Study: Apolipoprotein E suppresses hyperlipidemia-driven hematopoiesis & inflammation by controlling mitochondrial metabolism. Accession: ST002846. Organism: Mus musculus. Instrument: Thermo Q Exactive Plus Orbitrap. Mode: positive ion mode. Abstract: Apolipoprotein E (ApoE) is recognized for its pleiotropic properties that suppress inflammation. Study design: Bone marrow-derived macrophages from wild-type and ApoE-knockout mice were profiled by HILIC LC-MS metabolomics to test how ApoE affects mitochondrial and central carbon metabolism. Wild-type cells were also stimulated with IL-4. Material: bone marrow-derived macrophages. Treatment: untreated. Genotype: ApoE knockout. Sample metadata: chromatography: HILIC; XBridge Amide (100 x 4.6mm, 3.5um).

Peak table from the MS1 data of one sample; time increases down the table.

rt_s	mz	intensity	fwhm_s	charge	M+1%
228	468.1920	6.0e5	8	-	-
228	285.2061	4.4e5	10	-	-
228	451.1644	3.5e5	5	-	-
228	304.2118	2.7e5	8	-	-
228	257.1749	2.7e5	7	-	-
228	267.1960	2.5e5	8	-	-
228	346.2225	1.8e5	7	-	-
230	304.3000	5.4e5	7	-	-
231	690.5435	6.7e5	15	-	-
231	645.4080	5.6e5	12	-	-
231	665.9750	5.5e5	10	3	65
231	667.3209	5.2e5	10	-	-
231	685.6537	5.1e5	10	-	-
231	258.2794	5.0e5	8	-	-
231	676.0251	4.6e5	10	-	-
231	680.6504	4.6e5	10	3	75
231	654.0128	4.6e5	9	-	-
231	671.7237	4.5e5	10	-	-
231	662.8179	4.0e5	12	-	-
231	641.5167	4.0e5	10	3	81
231	299.1618	3.8e5	7	-	-
231	632.1000	3.6e5	10	-	-
231	645.1066	3.5e5	12	2	90
231	676.3255	3.4e5	15	-	-
231	671.6222	3.3e5	10	2	62
231	653.9119	3.1e5	10	2	110
231	114.0915	3.0e5	12	-	-
231	665.8645	3.0e5	10	3	157
231	346.3104	2.9e5	7	-	-
231	693.7355	2.9e5	9	-	-
231	705.1093	2.8e5	10	3	88
231	680.6249	2.7e5	10	-	-
231	656.6373	2.6e5	10	-	-
231	631.7330	2.4e5	10	-	-
231	667.1202	2.4e5	7	2	113
231	640.7048	2.2e5	10	2	87
231	704.9975	2.1e5	14	3	150
231	636.9031	2.0e5	12	-	-
231	698.2376	2.0e5	12	-	-
231	714.0724	2.0e5	7	-	-
231	631.8990	1.9e5	10	-	-
231	623.2949	1.8e5	10	-	-
231	666.4216	1.7e5	12	-	-
231	680.3289	1.7e5	12	-	-
231	720.0065	1.7e5	12	-	-
231	648.4101	1.4e5	10	-	-
231	708.6944	1.4e5	14	-	-
231	724.5597	1.3e5	14	3	132
231	691.8079	1.0e5	10	-	-
233	502.2932	1.1e6	5	-	-
233	400.3422	8.8e5	7	-	-
233	482.3608	8.0e5	5	-	-
233	367.1322	6.7e5	5	-	-
233	544.3403	6.7e5	5	-	-
233	661.1947	6.6e5	9	-	-
233	666.0872	6.5e5	10	-	-
233	675.8697	6.5e5	10	-	-
233	352.1325	6.5e5	5	-	-
233	658.5159	6.5e5	9	-	-
233	645.3074	6.3e5	10	-	-
233	482.3246	6.0e5	7	-	-
233	651.4113	5.9e5	10	1	24
233	670.9784	5.7e5	10	-	-
233	670.8668	5.5e5	9	-	-
233	661.0833	5.5e5	9	3	73
233	662.9183	5.5e5	10	-	-
233	640.9051	5.2e5	10	2	52
233	656.3023	5.2e5	10	-	-
233	645.5081	5.2e5	9	-	-
233	695.4369	5.1e5	10	-	-
233	658.6158	5.0e5	12	-	-
233	636.4020	5.0e5	10	3	87
233	654.1130	4.9e5	12	-	-
233	641.0053	4.9e5	10	-	-
233	649.8107	4.9e5	10	-	-
233	663.0183	4.8e5	10	-	-
233	649.7109	4.8e5	10	-	-
233	641.6279	4.8e5	9	-	-
233	656.1912	4.8e5	9	3	61
233	160.0427	4.7e5	7	-	-
233	658.7157	4.7e5	10	-	-
233	636.5033	4.6e5	7	-	-
233	649.6098	4.6e5	10	-	-
233	685.7643	4.6e5	12	-	-
233	671.8237	4.6e5	12	-	-
233	667.4210	4.5e5	12	-	-
233	690.6564	4.4e5	10	-	-
233	400.3784	4.3e5	9	-	-
233	675.7580	4.3e5	12	3	79
233	649.9105	4.2e5	10	-	-
233	680.4274	4.2e5	12	3	161
233	438.2980	4.2e5	7	-	-
233	651.3001	4.2e5	10	3	63
233	690.4337	4.2e5	12	3	94
233	640.8046	4.0e5	10	-	-
233	680.5318	4.0e5	9	3	139
233	700.3282	4.0e5	10	-	-
233	658.4156	3.9e5	12	2	73
233	645.2076	3.9e5	9	2	49
233	685.0306	3.8e5	10	-	-
233	705.2201	3.8e5	9	-	-
233	676.2275	3.7e5	10	-	-
233	670.7559	3.7e5	10	3	138
233	660.9719	3.7e5	9	3	158
233	667.5211	3.6e5	10	-	-
233	685.1305	3.6e5	9	-	-
233	663.1185	3.6e5	12	-	-
233	676.1243	3.5e5	10	-	-
233	372.3471	3.5e5	7	-	-
233	689.3326	3.5e5	10	-	-
233	695.6590	3.5e5	9	-	-
233	656.0807	3.5e5	10	3	188
233	663.2181	3.4e5	7	-	-
233	684.9303	3.4e5	9	2	124
233	631.8438	3.4e5	10	-	-
233	641.7392	3.3e5	10	-	-
233	658.3152	3.3e5	9	2	105
233	700.2152	3.3e5	14	3	70
233	675.6458	3.2e5	9	-	-
233	671.9235	3.1e5	10	2	55
233	274.2015	3.1e5	15	-	-
233	646.2967	3.0e5	10	3	163
233	675.9231	3.0e5	12	2	113
233	626.9521	3.0e5	9	-	-
233	272.1858	2.9e5	7	-	-
233	636.6251	2.9e5	9	3	90
233	466.3295	2.8e5	7	-	-
233	680.7279	2.8e5	10	-	-
233	636.8472	2.8e5	12	-	-
233	631.9988	2.7e5	10	-	-
233	631.6215	2.7e5	9	-	-
233	476.3068	2.6e5	7	-	-
233	641.1053	2.6e5	12	-	-
233	627.6972	2.6e5	9	-	-
233	632.3997	2.6e5	9	-	-
233	664.4190	2.5e5	12	-	-
233	627.5970	2.5e5	10	-	-
233	691.9345	2.4e5	7	-	-
233	710.3354	2.4e5	9	-	-
233	649.5096	2.4e5	9	-	-
233	632.1995	2.4e5	10	-	-
233	288.2171	2.4e5	13	-	-
233	708.4447	2.4e5	9	-	-
233	715.1152	2.3e5	10	-	-
233	676.2020	2.3e5	7	-	-
233	526.3148	2.3e5	7	-	-
233	689.2333	2.3e5	7	-	-
233	626.8412	2.3e5	7	-	-
233	287.2218	2.2e5	10	-	-
233	684.8306	2.2e5	10	-	-
233	690.8784	2.2e5	14	-	-
233	636.7028	2.1e5	12	-	-
233	715.2278	2.1e5	9	-	-
233	695.7715	2.1e5	10	-	-
233	700.1037	2.1e5	12	3	175
233	626.7302	2.0e5	9	3	102
233	685.9874	2.0e5	12	-	-
233	702.9427	1.9e5	10	-	-
233	675.4242	1.9e5	10	-	-
233	651.7451	1.8e5	9	-	-
233	694.0367	1.8e5	9	-	-
233	719.8961	1.8e5	10	-	-
233	636.8038	1.7e5	10	-	-
233	719.7822	1.7e5	10	3	68
233	698.0381	1.7e5	10	-	-
233	697.6883	1.7e5	5	-	-
233	706.9428	1.7e5	9	-	-
233	652.3221	1.7e5	9	-	-
233	686.6819	1.6e5	10	-	-
233	684.7305	1.6e5	9	2	110
233	692.0586	1.6e5	10	-	-
233	621.9485	1.6e5	9	-	-
233	692.1861	1.5e5	9	-	-
233	713.9482	1.5e5	10	-	-
233	698.3380	1.5e5	14	-	-
233	702.7411	1.5e5	12	-	-
233	681.0542	1.5e5	9	-	-
233	664.5437	1.4e5	9	-	-
233	709.8893	1.4e5	7	3	154
233	672.3323	1.3e5	10	-	-
233	652.5020	1.3e5	12	-	-
233	693.5338	1.1e5	7	-	-
233	703.0666	1.1e5	9	-	-
233	290.1964	1.1e5	10	-	-
233	707.2450	8.1e4	10	-	-
233	632.5001	7.5e4	9	-	-
235	309.1268	7.2e5	9	-	-
235	654.2137	6.5e5	9	-	-
235	675.9804	6.5e5	10	-	-
235	685.5417	5.6e5	10	3	74
235	646.5193	5.6e5	10	-	-
235	654.3134	5.3e5	9	-	-
235	695.5480	4.6e5	10	-	-
235	646.4081	4.5e5	9	3	75
235	689.4331	4.2e5	9	-	-
235	667.2199	4.0e5	10	2	56
235	698.1375	3.6e5	9	-	-
235	671.3122	3.4e5	7	-	-
235	671.2010	3.3e5	10	-	-
235	651.1882	3.3e5	10	3	123
